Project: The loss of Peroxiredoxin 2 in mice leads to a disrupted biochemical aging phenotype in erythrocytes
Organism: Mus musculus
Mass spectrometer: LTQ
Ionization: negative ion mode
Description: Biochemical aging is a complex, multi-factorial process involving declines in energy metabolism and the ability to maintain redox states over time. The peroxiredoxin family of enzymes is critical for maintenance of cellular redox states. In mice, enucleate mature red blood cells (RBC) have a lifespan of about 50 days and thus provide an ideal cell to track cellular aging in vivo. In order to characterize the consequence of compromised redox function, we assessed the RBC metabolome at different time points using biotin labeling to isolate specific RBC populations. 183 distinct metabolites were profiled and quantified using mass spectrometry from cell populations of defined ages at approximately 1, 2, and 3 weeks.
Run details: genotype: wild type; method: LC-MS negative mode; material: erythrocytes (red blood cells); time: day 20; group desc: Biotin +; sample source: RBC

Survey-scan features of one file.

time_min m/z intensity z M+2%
5.25 539.4 1.3e3 - -
5.26 371.1 8.3e3 - -
5.26 487.4 6.3e3 - -
5.26 730.3 6.3e3 1 -
5.26 506.2 3.6e3 - -
5.26 510.4 3.2e3 - -
5.26 459.5 3.0e3 - -
5.26 722.3 2.7e3 - -
5.26 469.4 2.3e3 - -
5.26 553.5 2.1e3 - -
5.26 717.5 2.1e3 - -
5.26 566.5 1.8e3 - -
5.26 716.4 1.7e3 - -
5.26 604.2 1.4e3 - -
5.26 788.4 1.1e3 - -
5.27 307.1 9.5e3 - -
5.27 418.3 9.4e3 - -
5.27 792.1 6.7e3 1 -
5.27 292.4 5.9e3 - -
5.27 197.2 5.9e3 - -
5.27 744.3 5.4e3 - -
5.27 432.6 5.2e3 - -
5.27 416.4 4.3e3 - -
5.27 423.3 4.0e3 - -
5.27 477.2 3.8e3 - -
5.27 308.3 3.5e3 - -
5.27 554.6 3.4e3 - -
5.27 762.4 3.0e3 - -
5.27 352.2 2.6e3 - -
5.27 465.4 2.4e3 - -
5.27 584.5 2.1e3 - -
5.27 870.2 1.7e3 - -
5.28 237.3 7.9e3 - -
5.28 819.8 4.8e3 - -
5.28 431.3 3.3e3 - -
5.28 685.1 1.8e3 - -
5.28 441.3 1.2e4 - -
5.28 261.4 1.1e4 - -
5.28 502.2 1.1e4 - -
5.28 834.7 1.0e4 1 -
5.28 286.3 9.6e3 - -
5.28 524.2 9.5e3 - -
5.28 509.3 9.2e3 - -
5.28 375.2 7.8e3 - -
5.28 138.2 6.0e3 - -
5.28 782.5 3.7e3 - -
5.28 247.3 3.7e3 - -
5.28 627.6 2.9e3 - -
5.28 434.5 2.4e3 - -
5.28 567.5 2.0e3 - -
5.29 217.1 1.2e4 1 -
5.29 823.3 1.1e4 - -
5.29 130.3 1.0e4 - -
5.29 606.5 1.0e4 1 -
5.29 775.4 9.7e3 1 -
5.29 177.3 9.0e3 - -
5.29 475.4 8.9e3 - -
5.29 766.6 8.4e3 - -
5.29 658.4 8.1e3 - -
5.29 510.9 7.4e3 - -
5.29 350.4 7.1e3 - -
5.29 142.2 6.2e3 - -
5.29 667.8 6.1e3 - -
5.29 244.4 6.1e3 - -
5.29 572.8 5.6e3 - -
5.29 571.2 5.5e3 - -
5.29 188.2 5.5e3 - -
5.29 777.6 4.2e3 - -
5.30 273.3 1.1e4 - -
5.30 464.7 1.1e4 - -
5.30 848.2 9.5e3 - -
5.30 597.6 9.2e3 - -
5.30 642.6 8.3e3 - -
5.30 808.1 6.9e3 - -
5.30 480.7 6.8e3 - -
5.30 490.1 6.4e3 - -
5.30 148.2 5.8e3 - -
5.30 154.2 5.2e3 - -
5.30 451.5 4.9e3 - -
5.30 695.5 4.4e3 - -
5.30 608.7 3.9e3 - -
5.30 790.6 3.6e3 - -
5.30 501.2 1.2e4 - -
5.30 531.2 1.2e4 - -
5.30 485.2 9.8e3 - -
5.30 548.4 9.5e3 - -
5.30 207.2 8.4e3 - -
5.30 181.1 8.0e3 - -
5.30 169.2 7.9e3 - -
5.30 487.9 7.1e3 - -
5.30 378.5 6.9e3 - -
5.30 542.0 6.8e3 - -
5.30 132.2 6.3e3 - -
5.30 486.1 6.2e3 - -
5.30 193.2 5.0e3 - -
5.30 515.4 4.7e3 - -
5.30 580.1 4.4e3 - -
5.30 128.2 4.0e3 - -
5.30 563.4 3.4e3 - -
5.30 805.6 2.5e3 - -
5.31 104.3 8.7e3 - -
5.31 466.6 6.0e3 - -
5.31 497.2 3.7e3 - -
5.31 645.7 3.3e3 - -
5.31 734.5 2.8e3 - -
5.31 616.8 2.3e3 - -
5.32 387.2 1.1e4 - -
5.32 504.6 1.0e4 - -
5.32 414.2 9.5e3 - -
5.32 457.8 8.2e3 - -
5.32 365.2 7.0e3 - -
5.32 358.3 6.2e3 - -
5.32 370.4 6.2e3 - -
5.32 468.5 6.0e3 - -
5.32 390.7 4.9e3 - -
5.32 194.1 3.1e3 - -
5.32 478.7 2.5e3 - -
5.32 388.8 1.0e4 - -
5.32 433.3 5.8e3 - -
5.32 549.7 4.8e3 - -
5.32 118.4 3.1e3 - -
5.32 280.3 3.1e3 - -
5.32 110.2 1.9e3 - -
5.33 324.3 1.1e4 - -
5.33 144.3 1.0e4 - -
5.33 550.7 6.1e3 - -
5.33 136.2 5.1e3 - -
5.33 206.3 4.8e3 - -
5.33 276.2 6.5e3 - -
5.33 762.8 6.4e3 - -
5.33 192.4 4.5e3 - -
5.33 503.2 4.1e3 - -
5.33 819.4 2.9e3 - -
5.34 559.6 1.2e4 - -
5.34 375.3 1.2e4 - -
5.34 380.3 1.0e4 - -
5.34 368.5 1.0e4 - -
5.34 459.4 9.5e3 - -
5.34 600.4 8.6e3 - -
5.34 668.3 8.4e3 - -
5.34 576.2 7.3e3 - -
5.34 344.1 7.1e3 - -
5.34 178.2 7.1e3 - -
5.34 858.6 6.8e3 - -
5.34 660.6 6.7e3 - -
5.34 738.1 6.5e3 - -
5.34 203.2 5.6e3 - -
5.34 393.6 5.0e3 - -
5.34 543.0 4.9e3 - -
5.34 731.9 3.5e3 - -
5.34 452.5 3.0e3 - -
5.35 351.3 1.2e4 - -
5.35 419.0 9.6e3 - -
5.35 246.3 9.2e3 - -
5.35 471.3 9.0e3 - -
5.35 560.5 8.9e3 - -
5.35 393.0 8.8e3 - -
5.35 141.2 8.0e3 - -
5.35 493.2 8.0e3 - -
5.35 168.2 7.9e3 - -
5.35 287.9 7.8e3 - -
5.35 526.6 7.1e3 - -
5.35 430.9 6.1e3 - -
5.35 162.2 5.9e3 - -
5.35 889.6 5.3e3 - -
5.35 236.2 3.9e3 - -
5.35 665.7 3.5e3 - -
5.35 631.3 3.2e3 - -
5.36 322.3 1.0e4 - -
5.36 766.5 8.7e3 - -
5.36 523.3 8.5e3 - -
5.36 789.7 7.9e3 - -
5.36 438.5 7.2e3 - -
5.36 660.1 6.5e3 - -
5.36 577.6 5.5e3 - -
5.36 796.3 3.8e3 - -
5.36 376.2 7.6e3 - -
5.36 521.4 7.6e3 - -
5.36 848.3 7.0e3 - -
5.36 391.2 7.0e3 - -
5.36 494.5 6.8e3 - -
5.36 496.2 6.8e3 - -
5.36 554.3 6.0e3 - -
5.36 195.2 5.9e3 - -
5.36 653.3 5.6e3 - -
5.36 156.1 4.3e3 - -
5.36 624.4 4.3e3 - -
5.36 904.1 3.4e3 - -
5.37 413.4 1.0e4 - -
5.37 122.3 9.3e3 - -
5.37 219.3 7.8e3 - -
5.37 476.5 6.5e3 - -
5.37 555.3 5.3e3 - -
5.37 666.5 5.0e3 - -
5.37 209.2 4.8e3 - -
5.37 539.3 3.2e3 - -
5.37 386.1 1.1e4 - -
5.37 323.3 1.0e4 - -
5.37 423.3 9.9e3 - -
5.37 362.4 7.1e3 - -
